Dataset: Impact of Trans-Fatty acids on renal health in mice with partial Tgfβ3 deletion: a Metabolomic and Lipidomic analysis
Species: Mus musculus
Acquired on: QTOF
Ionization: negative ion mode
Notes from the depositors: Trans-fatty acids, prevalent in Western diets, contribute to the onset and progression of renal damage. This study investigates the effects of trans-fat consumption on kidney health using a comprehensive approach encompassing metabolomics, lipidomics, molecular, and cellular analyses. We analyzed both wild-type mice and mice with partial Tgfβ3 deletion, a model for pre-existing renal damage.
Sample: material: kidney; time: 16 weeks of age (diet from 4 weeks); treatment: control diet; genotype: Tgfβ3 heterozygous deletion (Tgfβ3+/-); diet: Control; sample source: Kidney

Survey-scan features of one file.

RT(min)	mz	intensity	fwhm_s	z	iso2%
13.76	862.436	9.7e2	13	-	-
13.78	310.965	1.3e3	137	-	-
13.78	903.534	1.3e3	22	1	-
13.78	744.497	1.3e3	15	-	-
13.78	908.520	1.1e3	28	-	-
13.78	889.125	9.7e2	192	-	-
13.80	987.536	3.2e3	22	-	-
13.80	1054.520	2.0e3	21	1	-
13.80	1116.487	9.1e2	27	-	-
13.80	1122.508	8.9e2	20	-	-
13.81	1045.935	3.2e3	342	-	-
13.81	840.530	2.5e3	26	-	-
13.81	996.490	1.5e3	36	1	66
13.81	1048.500	1.4e3	33	1	-
13.81	922.492	1.2e3	37	1	-
13.81	877.503	9.6e2	25	-	-
13.81	936.506	9.0e2	14	-	-
13.83	1027.508	2.4e3	25	1	-
13.83	128.932	9.9e2	59	-	-
13.85	902.529	2.5e3	20	-	-
13.85	1064.477	1.2e3	32	1	59
13.85	852.489	1.1e3	18	-	-
13.85	140.900	9.5e2	55	-	-
13.85	1109.471	9.0e2	38	-	-
13.86	841.534	1.6e3	19	1	-
13.86	720.496	1.3e3	30	-	-
13.88	884.435	3.5e3	18	-	-
13.88	942.469	2.3e3	20	-	-
13.90	951.420	1.4e3	17	-	-
13.90	108.989	1.0e3	60	-	-
13.91	980.514	2.4e3	36	1	-
13.91	836.481	1.6e3	15	1	-
13.91	838.434	1.4e3	15	1	-
13.91	1021.047	1.3e3	14	2	-
13.91	886.531	1.0e3	14	-	-
13.91	920.475	9.8e2	14	-	-
13.91	1004.442	9.3e2	17	-	-
13.91	721.499	9.1e2	15	-	-
13.93	883.430	3.3e3	17	-	-
13.93	868.464	2.2e3	17	1	-
13.93	952.424	1.9e3	17	1	34
13.93	885.439	1.7e3	18	1	-
13.93	943.474	1.4e3	21	1	-
13.93	936.455	1.4e3	17	1	-
13.93	303.233	1.4e3	14	-	-
13.93	886.515	1.4e3	29	-	-
13.93	1023.542	1.3e3	17	2	-
13.93	1020.410	1.0e3	15	-	-
13.93	821.535	9.6e2	22	-	-
13.95	997.421	9.4e2	13	1	-
13.96	1000.528	1.8e3	16	-	-
13.96	937.608	1.5e3	12	1	-
13.98	1000.042	1.6e3	13	1	-
13.98	1023.045	1.1e3	17	1	-
13.98	255.233	1.1e3	85	-	-
13.98	965.534	9.9e2	32	-	-
14.00	737.553	1.3e3	29	-	-
14.00	793.529	1.3e3	39	-	-
14.01	816.532	2.4e3	28	-	-
14.01	792.541	2.4e3	73	-	-
14.01	854.526	1.7e3	25	1	-
14.01	932.513	1.6e3	38	-	-
14.01	225.006	1.3e3	34	-	-
14.01	442.973	9.1e2	24	-	-
14.05	743.540	2.2e3	41	1	-
14.05	939.536	2.2e3	35	1	-
14.05	972.490	1.4e3	33	1	-
14.05	123.005	1.3e3	118	-	-
14.05	1024.505	1.2e3	50	-	-
14.05	818.532	1.2e3	32	-	-
14.05	1024.932	1.2e3	333	-	-
14.05	1001.517	9.3e2	16	-	-
14.06	253.919	2.1e3	115	-	-
14.06	1030.521	2.1e3	31	-	-
14.06	979.508	1.9e3	35	-	-
14.06	948.492	1.2e3	38	1	-
14.06	794.527	1.1e3	34	-	-
14.08	1003.512	2.4e3	30	1	-
14.08	736.549	2.4e3	36	-	-
14.08	584.525	2.1e3	11	1	-
14.08	150.010	1.1e3	51	-	-
14.08	218.984	9.4e2	124	-	-
14.10	878.526	2.4e3	35	1	-
14.10	905.111	1.7e3	109	-	-
14.10	165.938	1.4e3	118	-	-
14.11	963.537	2.9e3	29	-	-
14.11	608.526	1.6e3	14	-	-
14.11	888.124	1.3e3	160	-	-
14.11	248.966	1.2e3	12	-	-
14.11	1040.478	1.1e3	37	-	-
14.13	829.096	2.4e3	326	-	-
14.13	1006.520	1.6e3	38	1	-
14.13	1031.527	1.4e3	29	-	-
14.13	817.536	1.2e3	31	-	-
14.13	209.928	1.2e3	191	-	-
14.13	1025.508	1.1e3	23	-	-
14.15	221.025	1.2e3	122	-	-
14.15	1085.471	9.0e2	34	1	-
14.15	974.491	8.9e2	29	-	-
14.16	933.516	1.2e3	33	-	-
14.16	1098.506	1.1e3	23	1	-
14.16	948.156	1.1e3	134	-	-
14.18	872.551	2.1e3	38	1	-
14.18	838.499	1.9e3	19	1	-
14.18	413.002	9.6e2	24	-	-
14.20	828.094	3.0e3	48	-	-
14.20	105.014	1.8e3	125	-	-
14.20	1000.516	1.1e3	14	1	-
14.20	146.956	9.9e2	10	-	-
14.21	163.923	1.7e3	127	-	-
14.21	1036.553	1.3e3	11	-	-
14.21	906.110	9.8e2	165	-	-
14.21	534.019	9.0e2	36	-	-
14.23	773.531	2.4e3	21	1	-
14.23	1013.050	2.1e3	12	2	-
14.23	110.982	1.7e3	191	-	-
14.23	374.957	1.0e3	19	-	-
14.23	811.550	9.9e2	8	-	-
14.23	950.492	9.1e2	33	-	-
14.23	952.107	9.1e2	59	-	-
14.25	199.900	2.0e3	166	-	-
14.25	999.530	1.3e3	15	-	-
14.26	904.112	3.1e3	114	-	-
14.26	858.558	1.7e3	23	-	-
14.26	248.963	1.5e3	8	-	-
14.30	924.494	3.1e3	40	-	-
14.30	810.547	2.5e3	17	-	-
14.30	673.500	1.2e3	14	-	-
14.30	128.877	1.1e3	31	-	-
14.30	999.034	9.9e2	10	-	-
14.31	1002.442	9.6e2	9	-	-
14.31	786.561	9.5e2	36	-	-
14.33	934.452	1.6e3	11	1	-
14.33	933.446	1.5e3	12	-	-
14.33	993.484	1.0e3	37	-	-
14.33	97.932	1.0e3	26	-	-
14.35	672.497	3.0e3	13	-	-
14.35	925.498	1.7e3	35	-	-
14.35	918.479	1.1e3	21	1	-
14.35	969.101	9.0e2	11	-	-
14.36	146.956	1.1e3	25	-	-
14.36	201.896	9.2e2	60	-	-
14.38	944.560	1.4e3	25	1	-
14.38	352.853	8.9e2	6	-	-
14.40	860.576	3.3e3	23	1	21
14.40	248.964	1.3e3	10	-	-
14.40	885.449	1.2e3	23	1	-
14.41	834.628	1.7e3	13	1	-
14.43	834.518	2.6e3	21	-	-
14.43	978.441	1.3e3	17	-	-
14.43	789.625	1.1e3	11	-	-
14.45	863.507	9.3e2	10	-	-
14.46	910.452	3.0e3	16	1	35
14.46	909.446	2.9e3	14	-	-
14.46	810.523	2.0e3	6	-	-
14.46	894.480	2.0e3	16	-	-
14.46	819.543	1.4e3	57	-	-
14.46	962.467	1.2e3	23	1	-
14.48	725.442	2.3e3	14	1	-
14.48	968.485	2.0e3	22	1	-
14.48	898.507	1.3e3	27	1	-
14.48	878.505	1.1e3	27	-	-
14.48	864.448	1.0e3	20	-	-
14.48	1036.473	1.0e3	17	-	-
14.50	836.539	3.5e3	25	1	-
14.50	992.481	1.6e3	40	-	-
14.50	744.366	1.6e3	18	1	48
14.50	699.443	1.4e3	17	-	-
14.50	303.233	1.0e3	14	-	-
14.51	895.478	1.6e3	21	1	-
14.51	810.560	1.4e3	4	-	-
14.51	244.973	9.6e2	87	-	-
14.51	820.545	9.4e2	26	-	-
14.53	956.512	2.2e3	30	1	-
14.53	1088.923	1.8e3	388	-	-
14.53	862.500	1.7e3	30	-	-
14.53	892.539	1.2e3	32	-	-
14.53	864.505	1.2e3	34	1	-
14.53	977.436	1.1e3	19	-	-
14.55	916.540	1.5e3	32	-	-
14.55	1037.475	1.4e3	33	-	-
14.55	1044.491	1.3e3	34	-	-
14.55	754.395	1.2e3	14	-	-
14.55	1105.462	1.1e3	31	-	-
14.55	911.531	1.0e3	18	-	-
14.55	481.973	9.2e2	37	-	-
14.56	831.531	1.6e3	12	-	-
14.56	1050.505	1.5e3	66	-	-
14.56	1012.545	1.3e3	19	-	-
14.56	1060.467	1.1e3	36	-	-
14.56	977.504	1.0e3	33	-	-
14.56	966.493	9.9e2	27	-	-
14.56	910.520	9.0e2	28	-	-
14.58	810.539	1.5e3	7	-	-
14.58	255.232	1.2e3	40	-	-
14.60	769.530	1.9e3	30	-	-
14.60	962.137	1.3e3	122	-	-
14.60	850.492	1.2e3	34	1	-
14.61	955.508	3.1e3	31	-	-
14.61	720.544	1.1e3	32	-	-
